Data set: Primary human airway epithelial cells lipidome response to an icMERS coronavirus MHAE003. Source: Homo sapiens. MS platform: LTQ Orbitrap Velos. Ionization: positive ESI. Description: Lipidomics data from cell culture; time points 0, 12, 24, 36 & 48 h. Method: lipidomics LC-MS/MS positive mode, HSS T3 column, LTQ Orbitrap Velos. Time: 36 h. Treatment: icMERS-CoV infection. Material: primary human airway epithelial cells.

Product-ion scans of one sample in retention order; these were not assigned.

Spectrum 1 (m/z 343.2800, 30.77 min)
peaks = [(71.0917, 6), (73.0736, 3), (91.0411, 4), (101.1107, 13), (119.1225, 44), (140.8393, 2), (153.1588, 3), (167.1266, 6), (182.1793, 6), (231.2420, 100), (231.9723, 5), (243.2996, 8), (258.3048, 4), (287.3584, 8), (295.6891, 3), (297.7843, 13), (299.2837, 4), (300.2078, 5), (307.2388, 5), (313.3788, 3), (324.8056, 4)]

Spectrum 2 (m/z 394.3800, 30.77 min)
peaks = [(138.1376, 7), (151.1789, 7), (154.1846, 14), (156.1502, 9), (170.1477, 3), (193.1447, 5), (254.3210, 5), (293.3056, 6), (309.1953, 5), (320.3481, 5), (325.1502, 4), (335.3597, 11), (337.1807, 4), (338.3484, 6), (359.3634, 4), (363.4139, 7), (377.4318, 100), (378.4093, 7), (385.3214, 4)]

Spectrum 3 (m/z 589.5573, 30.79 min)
peaks = [(227.2477, 3), (306.3556, 100), (307.1631, 9), (309.2871, 4), (387.4334, 3), (414.4575, 6), (457.5234, 6), (476.3901, 4), (477.4501, 8), (487.5032, 3), (501.6656, 7), (502.6065, 33), (503.6121, 5), (504.6054, 11), (505.4589, 8), (507.5616, 3), (513.5161, 4), (515.9302, 4), (516.9123, 4), (526.5320, 4), (527.5355, 3), (528.6324, 3), (529.4404, 19), (531.5654, 20), (532.6609, 3), (533.5024, 8), (534.2351, 4), (544.5693, 4), (545.6401, 3), (547.4857, 7), (551.3651, 3), (553.7286, 7), (554.7928, 4), (557.6170, 12), (571.5651, 50), (572.5909, 18)]

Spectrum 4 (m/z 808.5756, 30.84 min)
peaks = [(227.2765, 100), (227.9233, 18), (459.5588, 5), (487.5054, 4), (503.5815, 2), (625.7961, 3), (749.7908, 16), (790.7762, 8), (791.7858, 54)]

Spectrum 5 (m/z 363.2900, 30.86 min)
peaks = [(99.0883, 24), (112.9929, 3), (136.8951, 4), (142.9725, 2), (149.1412, 21), (165.2088, 5), (169.2204, 3), (177.2306, 3), (195.2306, 7), (207.0996, 5), (209.1085, 6), (221.2721, 4), (222.2760, 6), (237.2418, 4), (247.1283, 57), (265.2243, 18), (275.2180, 3), (277.3153, 2), (279.3092, 7), (281.3299, 4), (303.2990, 5), (307.2816, 23), (319.2883, 3), (321.3765, 6), (335.3424, 3), (345.3627, 100), (346.3683, 11)]

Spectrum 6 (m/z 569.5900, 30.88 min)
peaks = [(227.2131, 3), (286.3464, 100), (287.1825, 4), (484.4427, 2), (506.5701, 7), (509.4402, 2), (510.7155, 2), (511.4863, 4), (513.4724, 3), (524.5555, 3), (525.5338, 3), (551.5249, 13), (552.5146, 9), (553.2313, 2), (560.6142, 5), (569.5905, 22)]

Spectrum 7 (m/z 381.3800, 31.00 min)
peaks = [(95.0971, 3), (109.1117, 8), (123.1031, 11), (137.1039, 6), (149.1431, 3), (151.1669, 15), (153.1198, 2), (163.1955, 4), (165.1846, 4), (167.1539, 4), (179.1438, 4), (181.2307, 4), (191.2118, 5), (193.2291, 5), (195.2044, 8), (209.2403, 5), (221.1957, 3), (223.1953, 6), (237.2090, 8), (265.3108, 9), (279.3169, 9), (282.3523, 4), (289.3607, 2), (293.3158, 7), (295.3499, 6), (297.3563, 3), (307.2985, 10), (321.3689, 7), (325.3717, 32), (335.4053, 25), (345.4223, 27), (349.4315, 4), (363.4215, 100), (364.3993, 7)]

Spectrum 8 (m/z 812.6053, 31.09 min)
peaks = [(184.1205, 8), (199.2090, 70), (208.0412, 30), (227.2236, 100), (227.9735, 8), (243.1807, 6), (271.3036, 3), (315.3921, 2), (331.3307, 7), (359.3978, 5), (597.6443, 2), (605.7643, 22), (627.7248, 17), (714.7504, 17), (725.6881, 27), (727.5988, 4), (752.8766, 2), (753.8002, 14), (754.7435, 7), (769.6749, 3), (776.6613, 2), (794.9508, 10), (795.9119, 10)]

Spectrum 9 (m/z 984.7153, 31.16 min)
peaks = [(95.0853, 3), (99.0440, 4), (103.0388, 3), (109.1011, 5), (119.0853, 3), (121.1008, 3), (135.1163, 4), (181.1222, 3), (199.1323, 14), (213.1480, 42), (225.1478, 9), (309.2782, 100)]

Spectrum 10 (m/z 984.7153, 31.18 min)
peaks = [(213.2017, 80), (225.1770, 37), (310.2273, 28), (310.9903, 6), (331.3244, 16), (357.4003, 6), (529.6188, 12), (573.5284, 7), (617.4806, 6), (629.4724, 8), (639.4698, 8), (642.5242, 7), (720.8988, 6), (756.6497, 7), (769.7407, 6), (790.9159, 9), (833.8705, 16), (841.1533, 7), (843.3112, 6), (864.7765, 9), (866.3119, 6), (898.9353, 9), (899.6937, 16), (903.9415, 26), (921.0251, 30), (927.0194, 8), (927.8329, 7), (929.8960, 6), (935.0977, 25), (935.9769, 100), (949.9454, 16), (953.0138, 10), (955.7224, 7), (961.8270, 10), (966.9673, 25), (967.9150, 7)]

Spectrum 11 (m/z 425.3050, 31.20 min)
peaks = [(197.1002, 4), (257.1455, 6), (283.2806, 43), (284.2939, 9), (285.3177, 5), (313.3185, 21), (327.3453, 100), (328.2700, 5), (337.4185, 2), (339.3705, 24), (368.4380, 5), (369.3959, 67), (380.7115, 2), (393.3764, 4), (395.6613, 2), (407.4903, 44)]

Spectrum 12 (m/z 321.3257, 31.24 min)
peaks = [(109.0535, 38), (109.9248, 30), (167.1486, 33), (188.8620, 21), (195.0476, 100), (236.9175, 26), (279.3466, 25)]

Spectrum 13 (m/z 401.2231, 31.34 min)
peaks = [(301.3725, 2), (341.2160, 2), (345.3403, 100), (359.3544, 2)]

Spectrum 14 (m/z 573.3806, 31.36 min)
peaks = [(202.1768, 20), (203.2307, 15), (309.3393, 9), (345.3434, 8), (411.3534, 8), (431.3887, 8), (442.4670, 6), (457.3236, 10), (474.5070, 7), (476.4716, 9), (485.5696, 11), (488.3091, 17), (489.2952, 11), (497.4552, 7), (499.4796, 6), (501.5873, 8), (509.6553, 6), (510.5888, 22), (512.7612, 14), (513.5995, 14), (515.5836, 17), (516.5648, 7), (517.4980, 16), (527.6400, 6), (529.7299, 13), (530.7849, 6), (531.6298, 6), (537.5845, 10), (539.4329, 6), (541.8305, 7), (554.5990, 34), (555.5808, 100), (556.5945, 27), (558.7217, 11), (563.9591, 11), (564.7469, 16)]

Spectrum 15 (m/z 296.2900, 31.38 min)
peaks = [(99.1138, 15), (123.1450, 10), (142.9641, 8), (163.0571, 8), (184.9824, 9), (194.1275, 11), (199.2540, 41), (199.8989, 14), (226.2859, 100), (227.1846, 14), (237.1019, 20), (238.2558, 11), (252.2989, 18)]

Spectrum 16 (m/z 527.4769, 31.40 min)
peaks = [(141.8709, 3), (169.2206, 4), (328.3604, 7), (334.0013, 6), (343.2673, 4), (358.2843, 4), (365.4330, 4), (383.4572, 8), (397.4731, 4), (405.3911, 4), (409.0761, 4), (417.8423, 4), (423.7942, 8), (427.3688, 3), (428.4777, 5), (431.6557, 3), (439.7135, 6), (442.5061, 5), (443.2778, 6), (453.5550, 3), (469.7228, 20), (471.5590, 37), (473.5646, 4), (481.7634, 14), (482.7153, 8), (483.5201, 3), (484.4904, 5), (491.7383, 6), (495.4787, 6), (499.5530, 3), (508.5701, 5), (509.5904, 72), (510.5585, 40), (511.3106, 5), (519.2178, 100), (520.1799, 5)]

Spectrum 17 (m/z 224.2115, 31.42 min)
peaks = [(110.1312, 21), (124.1623, 60), (125.1335, 9), (138.1823, 73), (152.1646, 100), (153.1073, 8), (164.2133, 7), (165.1740, 4), (167.2146, 33), (178.0580, 3), (180.1893, 2), (181.1526, 9), (182.2233, 7), (206.2347, 16), (207.2386, 7)]

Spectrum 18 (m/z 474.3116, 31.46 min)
peaks = [(331.3535, 2), (362.3672, 8), (418.4348, 95), (419.3231, 2), (456.6936, 9), (457.4939, 100), (458.3575, 2)]

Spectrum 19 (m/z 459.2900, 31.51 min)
peaks = [(346.1638, 3), (347.1410, 6), (385.1898, 2), (402.2258, 30), (403.2305, 100), (441.2543, 9)]

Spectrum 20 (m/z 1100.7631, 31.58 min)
peaks = [(227.2423, 100), (271.2410, 8), (359.3715, 11), (403.4342, 3), (487.4244, 3), (531.4321, 3), (857.8402, 7), (1083.9517, 36)]

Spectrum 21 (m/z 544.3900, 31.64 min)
peaks = [(258.3137, 4), (332.6603, 4), (362.4068, 6), (373.9435, 4), (386.2541, 4), (403.4244, 4), (412.7085, 4), (413.4304, 5), (424.8292, 4), (427.0765, 6), (428.2149, 7), (432.1631, 5), (441.4149, 6), (447.5244, 5), (457.4604, 100), (458.7452, 14), (459.6712, 4), (463.6621, 5), (468.4935, 5), (484.4966, 13), (487.6789, 9), (488.5452, 21), (497.5865, 10), (501.1428, 6), (502.6089, 6), (508.5433, 14), (509.5580, 22), (516.7794, 4), (525.7945, 13), (526.7468, 47), (527.6580, 36), (536.4683, 6), (537.3927, 13)]

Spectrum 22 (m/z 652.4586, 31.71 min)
peaks = [(184.0758, 6), (195.0972, 12), (196.1973, 100), (343.1766, 3), (547.5170, 20), (565.4518, 22), (567.3314, 7), (571.7872, 3), (576.8273, 3), (589.2078, 3), (590.1391, 2), (591.4840, 3), (592.8280, 5), (594.7252, 11), (607.5709, 2), (609.5738, 2), (610.7908, 3), (617.7293, 2), (634.5249, 16), (635.5895, 25)]

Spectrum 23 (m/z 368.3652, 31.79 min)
peaks = [(95.0854, 5), (97.1010, 3), (109.1009, 3), (123.1164, 2), (239.2363, 2), (295.2988, 13), (308.3303, 3), (322.3449, 2), (323.3300, 6), (326.3406, 4), (340.3565, 100), (350.3405, 4), (368.3620, 40)]

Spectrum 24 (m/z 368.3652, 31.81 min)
peaks = [(132.1733, 3), (151.1988, 3), (341.1864, 37), (350.4132, 100), (351.3510, 13)]

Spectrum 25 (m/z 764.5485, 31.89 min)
peaks = [(199.2494, 100), (459.4773, 6), (479.3336, 3), (487.5381, 7), (578.8893, 2), (579.7773, 9), (679.4874, 5), (704.6683, 2), (705.6547, 2), (706.6680, 3), (729.8036, 2), (746.0745, 5), (747.0712, 31), (747.7943, 87), (748.6100, 2)]

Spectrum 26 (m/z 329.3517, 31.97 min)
peaks = [(124.9964, 5), (162.0406, 6), (175.1286, 15), (176.9496, 9), (187.1292, 18), (189.2166, 42), (215.2292, 7), (225.2631, 5), (241.2331, 5), (247.0161, 5), (251.2357, 20), (252.1941, 7), (253.2670, 60), (259.2428, 7), (282.8888, 6), (293.2315, 7), (311.3766, 100), (313.1227, 31)]

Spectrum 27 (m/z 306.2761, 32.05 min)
peaks = [(95.1158, 36), (98.0957, 17), (107.1239, 19), (128.9085, 19), (135.0970, 41), (137.0920, 52), (150.1370, 100), (163.2035, 50), (165.1760, 36), (170.1516, 19), (174.1191, 16), (186.1649, 32), (193.1655, 34), (212.2533, 20), (228.2518, 21), (231.2610, 43), (234.1937, 17), (246.2204, 83), (249.2720, 27), (270.7422, 50), (277.2140, 14), (289.2874, 47)]

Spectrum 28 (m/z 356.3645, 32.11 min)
peaks = [(103.1168, 15), (170.9357, 4), (206.2428, 4), (222.8504, 4), (256.2884, 6), (269.3004, 5), (271.2975, 8), (272.3021, 7), (294.3665, 6), (299.2383, 9), (312.3476, 8), (313.2800, 10), (318.7339, 3), (339.3992, 100), (340.1683, 3)]

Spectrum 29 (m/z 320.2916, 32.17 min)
peaks = [(134.1792, 76), (135.1658, 78), (140.1634, 42), (149.0875, 93), (152.0552, 100), (195.9675, 51), (219.1885, 68), (221.2005, 62), (237.2646, 64), (246.8550, 78), (264.2963, 56)]

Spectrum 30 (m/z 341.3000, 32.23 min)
peaks = [(95.1309, 30), (97.1184, 27), (109.1292, 24), (111.1488, 18), (123.1196, 20), (125.1523, 6), (137.1485, 16), (151.1549, 8), (165.2137, 5), (167.1442, 3), (267.2897, 48), (267.9464, 3), (281.3430, 4), (285.3494, 100), (286.0300, 8), (295.3505, 5), (323.3790, 18)]

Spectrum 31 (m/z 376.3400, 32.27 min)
peaks = [(83.1009, 3), (109.1328, 4), (157.1696, 4), (222.2237, 4), (259.2950, 3), (289.2201, 3), (291.1593, 5), (292.3147, 12), (293.3448, 11), (302.3500, 5), (304.3575, 7), (313.0943, 15), (315.2890, 4), (318.2572, 8), (319.2422, 18), (320.3619, 8), (321.3785, 3), (331.2938, 15), (333.1436, 8), (334.3079, 9), (335.2816, 7), (358.3523, 100), (359.3115, 95), (360.1535, 10)]

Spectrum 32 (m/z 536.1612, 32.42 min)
peaks = [(123.1166, 2), (149.0444, 49), (167.0550, 16), (221.0835, 10), (223.0628, 10), (225.0423, 3), (239.0941, 6), (281.0504, 55), (299.0609, 100), (326.9648, 2), (341.0166, 6), (344.9752, 21), (355.0704, 2), (359.0274, 15), (395.3515, 2), (415.0353, 45), (503.1060, 3)]

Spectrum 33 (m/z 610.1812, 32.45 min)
peaks = [(149.0446, 14), (167.0550, 6), (221.0837, 25), (225.0426, 2), (239.0943, 18), (281.0507, 13), (285.0090, 29), (299.0610, 22), (323.2250, 6), (324.2285, 11), (325.2318, 5), (341.2356, 6), (342.2386, 9), (343.2423, 5), (344.9755, 5), (355.0690, 100), (373.0805, 2), (400.9840, 10), (415.0356, 10), (418.9943, 9), (489.0556, 2)]

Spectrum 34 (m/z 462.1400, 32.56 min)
peaks = [(137.1646, 4), (162.1676, 5), (177.1910, 2), (178.1171, 13), (178.9921, 2), (195.1673, 15), (319.2990, 54), (401.4868, 4), (402.4711, 5), (403.3575, 3), (406.4778, 2), (417.4556, 4), (426.6553, 5), (429.6682, 2), (444.6813, 55), (445.4758, 100), (446.3603, 3), (453.2694, 2)]

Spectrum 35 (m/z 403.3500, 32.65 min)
peaks = [(149.1789, 9), (160.2004, 10), (161.1659, 7), (175.2221, 25), (176.2292, 21), (177.2062, 9), (185.2243, 7), (202.2336, 11), (203.2272, 10), (215.2504, 10), (217.2650, 8), (218.2620, 10), (219.2748, 10), (229.2855, 8), (248.3024, 13), (254.3171, 21), (257.2854, 10), (258.3110, 21), (290.3432, 7), (383.8621, 16), (385.4633, 100), (386.1526, 8)]

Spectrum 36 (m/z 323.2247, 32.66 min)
peaks = [(124.0933, 16), (135.1551, 28), (179.1972, 54), (183.2224, 14), (234.0870, 14), (238.2344, 21), (248.9256, 28), (251.2333, 15), (253.3091, 25), (263.1302, 28), (267.3255, 85), (279.2237, 14), (304.7876, 59), (306.2869, 100)]

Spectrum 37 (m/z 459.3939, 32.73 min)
peaks = [(132.1356, 5), (175.0701, 18), (176.1660, 2), (177.1372, 3), (315.3600, 2), (325.3938, 3), (329.2231, 4), (343.3474, 4), (347.4244, 5), (353.2904, 2), (356.1295, 2), (357.2708, 4), (381.4390, 3), (389.4119, 4), (395.6659, 5), (396.4836, 3), (399.3900, 19), (401.4231, 10), (402.4189, 12), (403.3773, 100), (404.2808, 4), (414.3882, 5), (415.4464, 7), (417.4991, 6), (423.4414, 4), (424.4945, 7), (431.7151, 4), (440.5253, 3), (441.4651, 85), (442.3549, 30), (443.0081, 4), (450.1793, 4)]

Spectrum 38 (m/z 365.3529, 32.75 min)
peaks = [(155.1748, 88), (241.1828, 49), (251.3044, 33), (321.3890, 56), (348.4067, 100)]

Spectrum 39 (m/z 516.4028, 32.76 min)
peaks = [(345.3152, 14), (417.5012, 2), (431.4343, 2), (442.5352, 2), (453.4280, 8), (454.8038, 3), (456.6883, 6), (457.9320, 2), (458.7485, 6), (459.6684, 5), (460.4492, 24), (470.7222, 4), (471.5549, 100), (480.6515, 3), (481.5363, 6), (484.5780, 3), (497.5915, 7), (498.5852, 39), (499.5424, 16)]

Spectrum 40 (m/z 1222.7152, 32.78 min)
peaks = [(307.3427, 3), (309.3224, 7), (327.3809, 7), (341.3763, 18), (457.2808, 10), (473.1337, 3), (517.4748, 3), (537.6716, 4), (553.4734, 3), (569.6304, 5), (592.7457, 3), (593.5029, 27), (609.4969, 14), (625.5394, 41), (740.7467, 4), (741.7715, 14), (784.9301, 3), (835.6545, 3), (837.8663, 7), (853.7083, 7), (877.7966, 96), (908.7704, 8), (909.8557, 100), (916.1187, 4), (966.7406, 3), (1016.7351, 4), (1032.9265, 4), (1092.9526, 4), (1121.7522, 5), (1135.8801, 12), (1138.0547, 9), (1163.4680, 9), (1165.0137, 4), (1176.1566, 3), (1178.0026, 37), (1204.7778, 9)]
